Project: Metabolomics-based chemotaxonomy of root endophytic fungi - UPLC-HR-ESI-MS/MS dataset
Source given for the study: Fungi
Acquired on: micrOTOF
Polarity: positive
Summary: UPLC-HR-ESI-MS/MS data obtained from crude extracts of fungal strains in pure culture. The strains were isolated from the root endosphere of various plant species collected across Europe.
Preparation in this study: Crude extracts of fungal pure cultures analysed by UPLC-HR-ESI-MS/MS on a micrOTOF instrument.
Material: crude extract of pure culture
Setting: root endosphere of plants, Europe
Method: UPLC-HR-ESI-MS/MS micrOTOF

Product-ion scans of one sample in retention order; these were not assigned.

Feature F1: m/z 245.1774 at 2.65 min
107.014   276
109.060   330
109.067   393
110.104   414
110.110   308
115.049   319
115.056   319
119.930   287
121.017   500
121.024   999
121.031   903
121.038   457
121.087   255
121.094   287
123.031   287
125.011   308
125.018   244
133.061   319
133.069   308
136.023   255
149.014   500
149.022   680
149.030   414
149.092   287
169.001   244
169.009   244
175.057   244
175.065   414
175.074   287
181.074   351
195.112   340
203.060   287
205.092   308
205.101   531
205.111   393
225.037   351

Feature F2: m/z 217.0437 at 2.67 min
107.000   551
107.007   586
109.007   740
109.014   706
114.003   689
114.010   706
115.009   586
115.015   637
116.012   568
116.019   534
116.060   465
119.048   568
120.013   568
120.020   672
128.940   775
128.947   999
128.954   568
145.102   534
145.110   551
145.117   500
146.060   672
146.068   655
146.075   517
146.975   482
146.982   637
148.047   465
152.006   517
152.014   964
152.022   758
155.012   465
169.018   551
188.036   534

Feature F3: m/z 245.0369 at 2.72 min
96.929   357
96.935   328
97.957   528
97.963   999
97.970   956
97.976   571
102.124   400
102.130   300
103.127   300
103.134   314
106.076   314
109.106   300
112.947   300
113.055   571
113.062   599
113.955   285
113.962   328
119.076   314
121.108   428
121.115   485
132.951   314
135.083   300
135.113   357
141.952   328
154.941   385
154.949   314
166.075   428
166.083   328
168.993   285
169.001   414
174.025   342
174.033   285
175.032   414
175.040   585
175.048   414

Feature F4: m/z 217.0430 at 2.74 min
95.074   860
95.081   777
105.065   666
117.068   805
117.075   694
127.050   694
127.057   860
128.076   666
128.083   527
141.046   805
141.053   833
145.064   721
145.071   638
150.094   721
153.065   666
153.073   583
155.059   555
155.067   860
155.075   555
159.103   833
159.111   777
159.953   638
159.961   943
159.969   666
160.097   694
160.105   527
161.991   999
161.999   971
182.058   611
182.066   777
182.075   500
186.090   611
201.020   500

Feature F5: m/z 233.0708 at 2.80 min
97.029   308
108.081   444
113.996   876
115.009   493
116.067   395
117.068   395
119.083   407
123.038   999
127.057   395
131.047   579
131.928   308
137.054   370
141.068   617
146.006   444
147.044   641
148.055   345
149.045   407
233.072   913

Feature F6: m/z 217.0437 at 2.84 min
97.963   489
99.041   574
113.049   659
115.015   553
120.013   595
121.024   553
121.045   638
123.010   786
125.018   872
128.054   723
129.019   872
132.008   786
141.008   680
144.010   680
149.985   999
169.009   829
185.052   489
193.086   617

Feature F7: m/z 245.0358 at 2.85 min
97.957   242
97.963   370
97.969   226
100.940   282
100.946   258
103.050   234
103.056   234
107.040   258
107.046   226
107.099   258
114.981   266
115.971   242
115.978   250
120.076   218
121.010   226
121.017   620
121.024   999
121.031   975
121.038   516
121.045   218
122.025   218
122.032   266
133.069   226
135.128   226
157.051   234
165.086   226
189.039   290
189.048   596
189.056   500
189.065   234
195.023   258
195.032   218
201.047   250
219.037   274
219.047   282
219.056   226

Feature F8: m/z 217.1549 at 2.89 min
102.124   305
111.065   262
114.003   730
115.049   468
121.024   999
121.052   397
129.026   298
133.025   290
145.041   234
158.990   312
160.017   340
161.071   269
169.075   220
195.085   673
196.053   213
196.089   531

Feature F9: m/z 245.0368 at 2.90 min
97.054   267
97.060   372
97.957   279
97.963   639
97.969   825
97.976   604
97.982   372
102.124   929
103.127   372
108.074   267
119.041   302
121.024   999
123.073   279
130.060   453
146.006   430
146.029   511
154.057   279
161.079   314
162.072   372
171.047   360
217.040   360

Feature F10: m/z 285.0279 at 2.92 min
95.099   615
95.105   826
95.112   557
97.010   538
109.100   596
119.083   634
121.045   768
121.052   577
127.036   615
135.120   557
147.970   653
147.977   519
148.929   653
149.977   519
149.985   557
155.028   692
155.036   596
161.095   692
161.103   519
169.960   672
173.054   577
174.998   500
210.982   634
210.992   653
217.040   845
217.049   999
217.059   577
218.033   711
218.042   807
218.051   577
219.047   577
228.999   519
246.036   596
246.814   500
246.824   788
246.834   519

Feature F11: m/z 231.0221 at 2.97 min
102.966   250
107.007   555
108.015   194
113.028   213
119.007   268
129.062   278
147.036   351
148.008   314
158.031   324
162.995   287
175.032   999
176.033   231
190.939   240
191.061   296
200.111   213

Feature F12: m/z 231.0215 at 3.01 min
95.013   123
95.081   116
99.073   101
99.079   101
101.029   109
101.036   142
106.063   105
107.014   733
119.048   90
123.052   105
128.018   105
131.935   116
135.002   195
138.082   161
146.828   112
147.036   445
157.059   127
175.032   999
231.021   94

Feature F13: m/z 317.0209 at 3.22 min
102.124   829
106.037   241
107.007   213
119.014   276
150.032   220
159.046   716
160.041   255
174.025   999
174.922   248
175.023   333
189.048   404
190.018   276
199.995   234
201.011   432
202.021   439
203.024   588
220.016   248
247.993   213
261.032   347
261.073   220
313.068   234

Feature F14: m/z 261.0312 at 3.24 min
97.963   720
97.969   705
97.976   485
105.065   573
118.937   529
125.004   632
125.011   485
129.019   617
129.026   573
134.037   705
134.045   646
134.987   558
138.994   529
139.001   749
139.009   470
151.006   588
160.991   529
160.999   514
161.047   529
161.055   500
161.991   940
161.999   999
162.008   808
162.016   588
175.032   720
175.040   646
189.048   543
189.056   838
189.065   735
201.029   749
201.038   691
217.040   529
217.049   661
247.004   485
247.014   764
247.024   602

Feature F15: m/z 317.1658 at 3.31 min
102.111   261
102.117   733
102.124   999
102.130   758
102.137   321
125.068   166
135.978   146
145.056   146
154.901   146
159.030   141
159.038   231
159.046   171
161.983   161
162.024   141
169.051   141
169.059   156
174.025   206
174.033   161
175.023   211
175.032   321
175.040   261
177.062   171
185.052   141
187.053   161
187.062   387
187.071   391
187.079   216
209.004   141
218.014   176
233.024   191
233.033   286
233.043   216
255.155   191
255.165   141
261.021   156
272.042   146

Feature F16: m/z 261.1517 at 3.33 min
95.074   565
95.081   825
95.087   622
96.948   348
96.954   449
97.957   304
97.963   536
97.969   478
98.058   319
98.064   376
100.927   565
100.933   695
100.940   405
102.947   463
105.058   319
105.065   449
109.060   434
114.975   449
114.981   637
114.988   376
115.930   348
115.937   463
135.934   478
135.941   695
135.948   420
161.039   507
161.047   449
163.174   362
163.182   492
189.039   680
189.048   999
189.056   637

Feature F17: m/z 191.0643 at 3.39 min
95.037   247
95.044   271
97.054   259
97.060   432
97.066   345
98.965   222
98.972   210
107.046   999
130.096   555
132.052   296
133.010   333
134.008   432
151.021   345
173.129   456

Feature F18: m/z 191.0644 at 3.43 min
95.044   95
95.050   95
105.065   443
112.995   195
115.056   999
117.061   171
120.083   290
123.045   160
159.006   225

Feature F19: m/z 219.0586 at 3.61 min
95.044   426
110.010   470
112.954   397
116.012   500
121.059   999
127.079   455
131.047   661
133.032   382
135.113   500
142.983   558
145.079   455
147.036   500
149.069   441
155.059   411
165.004   397
173.054   940
176.033   867
177.012   588
189.056   426
193.042   411

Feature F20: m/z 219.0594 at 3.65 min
95.074   336
95.081   277
105.065   633
105.071   594
106.017   317
106.024   287
107.046   287
110.010   326
111.032   267
112.988   297
119.041   317
119.048   267
119.090   326
121.003   267
121.010   297
121.017   317
127.043   603
127.050   999
127.057   920
127.064   485
130.002   326
131.032   336
131.040   406
131.047   317
134.001   445
134.008   712
134.015   574
135.032   287
135.039   613
135.047   603
135.054   376
146.075   307
155.059   277
163.020   277
175.040   317
175.048   376

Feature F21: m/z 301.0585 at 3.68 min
103.050   547
113.055   942
118.121   999
119.090   452
121.094   547
129.062   641
135.017   565
136.074   641
150.063   415
157.106   528
160.073   716
160.097   528
177.020   735
182.092   584
222.103   584
247.014   603
265.100   471
271.048   396

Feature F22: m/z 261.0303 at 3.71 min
101.055   304
101.061   314
102.940   314
107.007   428
107.014   390
107.033   295
107.086   400
109.053   438
109.060   523
109.067   295
114.995   352
118.039   342
125.025   390
125.032   447
129.019   304
129.995   380
145.018   314
147.113   304
159.030   323
159.038   495
159.046   361
175.048   304
189.048   361
201.011   304
203.015   542
203.024   999
203.033   932
203.042   685
203.051   438
204.030   314
204.039   342
218.005   552
218.014   742
218.023   714
218.033   400
245.041   304

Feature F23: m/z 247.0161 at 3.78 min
102.130   640
107.014   819
107.099   922
109.060   948
116.019   692
121.101   589
124.118   717
126.971   999
128.998   922
141.046   692
155.083   743
164.035   819
171.105   871
175.015   563
175.065   999
177.045   640
181.082   819
203.006   538

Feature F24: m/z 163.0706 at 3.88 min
95.013   426
95.019   500
95.025   296
95.037   333
95.044   481
95.050   389
105.065   592
106.076   888
107.046   314
107.092   518
115.049   999
117.068   462
119.048   518
120.076   314

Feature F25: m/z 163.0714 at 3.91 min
95.037   411
95.044   735
95.050   646
105.058   999
114.091   735
115.049   617

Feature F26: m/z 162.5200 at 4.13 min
105.039   214
116.053   619
116.060   999
116.067   761
116.074   262
139.114   452
139.121   571
139.129   380

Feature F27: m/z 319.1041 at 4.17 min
102.124   999
103.127   218
110.057   144
115.084   120
122.089   117
124.083   132
132.951   136
145.960   132
185.061   148
187.053   155
189.048   257
203.078   155
233.043   533
234.023   109
243.097   113
259.045   245
261.032   194

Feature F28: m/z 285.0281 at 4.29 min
105.071   611
107.007   212
115.049   236
117.068   519
119.027   212
119.076   228
121.024   248
121.066   516
128.054   292
129.062   248
130.075   639
135.076   232
142.073   212
143.082   536
161.055   228
171.071   224
176.041   308
231.021   316
232.026   999

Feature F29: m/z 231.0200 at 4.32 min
98.934   163
99.028   197
105.052   238
107.014   741
107.040   163
113.976   211
115.049   177
121.017   211
126.121   217
128.961   190
131.091   204
133.010   231
134.987   238
135.010   211
155.020   177
159.102   177
164.067   217
175.032   999
176.016   313
206.021   163

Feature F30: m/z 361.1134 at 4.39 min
98.959   407
98.965   685
98.972   767
98.978   697
98.984   407
109.027   453
117.061   697
117.068   755
121.031   476
129.062   697
129.070   662
131.061   407
143.074   511
143.082   441
145.079   616
145.087   871
145.094   964
145.102   616
155.067   430
155.075   662
155.083   732
155.091   418
165.004   558
165.012   651
167.058   441
167.066   616
169.092   534
169.100   709
169.108   441
171.063   500
171.071   999
171.080   929
171.088   430
205.020   453
229.066   465
271.195   500

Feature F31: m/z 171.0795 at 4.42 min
105.065   194
114.091   261
115.049   179
127.050   186
128.061   999
129.041   194
141.061   515
142.066   253
145.064   253
155.091   149
157.059   179

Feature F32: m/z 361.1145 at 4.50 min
97.023   296
105.071   480
106.076   424
117.068   607
118.066   639
120.048   272
129.070   663
130.067   360
131.069   344
135.039   384
143.082   999
144.086   576
146.060   751
147.075   623
165.012   392
171.071   431
172.070   512
255.053   320

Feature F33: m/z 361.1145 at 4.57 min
107.040   408
118.052   381
118.059   408
118.066   421
125.018   460
133.025   368
145.102   342
145.110   579
145.117   946
145.125   999
145.133   710
145.140   368
146.106   605
146.114   723
146.121   421
156.884   447
156.891   394
159.022   342
163.003   342
171.105   434
184.077   342
213.063   355
244.992   381

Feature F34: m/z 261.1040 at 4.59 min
103.050   486
109.100   416
113.969   458
114.975   430
127.050   416
128.054   791
130.046   999
130.075   694
133.098   444
137.002   486
141.068   846
142.937   597
146.006   430
149.022   458
168.086   361
175.032   888
203.033   513
231.021   541
232.026   444

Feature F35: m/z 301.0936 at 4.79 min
99.022   545
99.028   527
106.089   490
106.096   618
129.055   472
129.062   763
129.070   581
130.060   563
130.067   872
130.075   618
131.083   490
133.090   490
133.098   654
143.082   509
145.056   672
145.064   618
146.075   545
146.083   618
146.091   545
146.098   599
147.029   563
147.036   509
154.072   509
157.090   745
157.098   999
157.106   654
169.059   490
170.101   581
171.113   545
174.109   636
185.113   527
197.069   563
199.008   490
256.048   599
256.058   708
256.069   545

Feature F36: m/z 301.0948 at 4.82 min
95.037   534
95.044   810
95.050   740
105.065   551
107.053   723
107.060   879
107.066   551
108.074   534
108.081   740
117.061   603
119.055   603
129.055   740
129.062   586
132.074   551
132.081   586
141.997   655
142.073   723
142.081   655
143.067   620
143.074   844
143.082   861
143.089   551
145.064   568
145.071   620
148.055   637
148.062   586
156.026   620
156.034   637
156.073   586
165.094   568
167.066   534
170.060   586
171.105   810
171.113   999
188.106   551
211.084   620

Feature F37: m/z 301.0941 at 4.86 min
103.005   552
108.054   460
117.061   473
117.068   592
120.076   460
121.066   473
129.055   486
129.062   592
129.070   460
131.069   565
131.076   710
132.081   526
132.089   473
133.090   500
143.074   855
143.082   999
143.089   500
144.079   579
145.094   552
156.073   579
156.081   592
159.070   605
159.078   828
159.086   579
160.089   486
160.097   486
162.072   513
163.101   500
169.100   579
170.068   592
170.076   618
172.070   526
182.049   552
182.058   697
182.092   473
211.047   473

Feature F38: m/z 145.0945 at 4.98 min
102.034   581
102.040   999
102.047   767
102.053   325
125.096   186

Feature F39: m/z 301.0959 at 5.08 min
107.046   183
110.064   206
115.056   257
117.068   192
127.172   211
128.061   408
129.070   999
130.060   179
131.047   518
132.081   170
133.098   261
141.068   655
142.073   298
143.082   252
145.087   275
146.098   229
153.041   247
156.081   206
157.090   339
169.067   215
173.088   206

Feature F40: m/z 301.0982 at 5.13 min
95.043   707
95.050   819
95.056   584
95.062   471
95.068   505
95.074   629
95.081   696
107.079   606
107.086   528
110.050   606
113.055   517
113.062   730
113.069   483
117.061   920
117.068   999
117.075   550
119.083   595
119.090   528
128.069   629
128.076   741
128.083   449
129.055   528
129.062   561
131.069   674
131.076   887
131.083   763
143.082   573
144.086   449
156.073   719
156.081   707
156.089   550
157.090   483
164.980   539
169.059   471
170.060   561
170.068   662
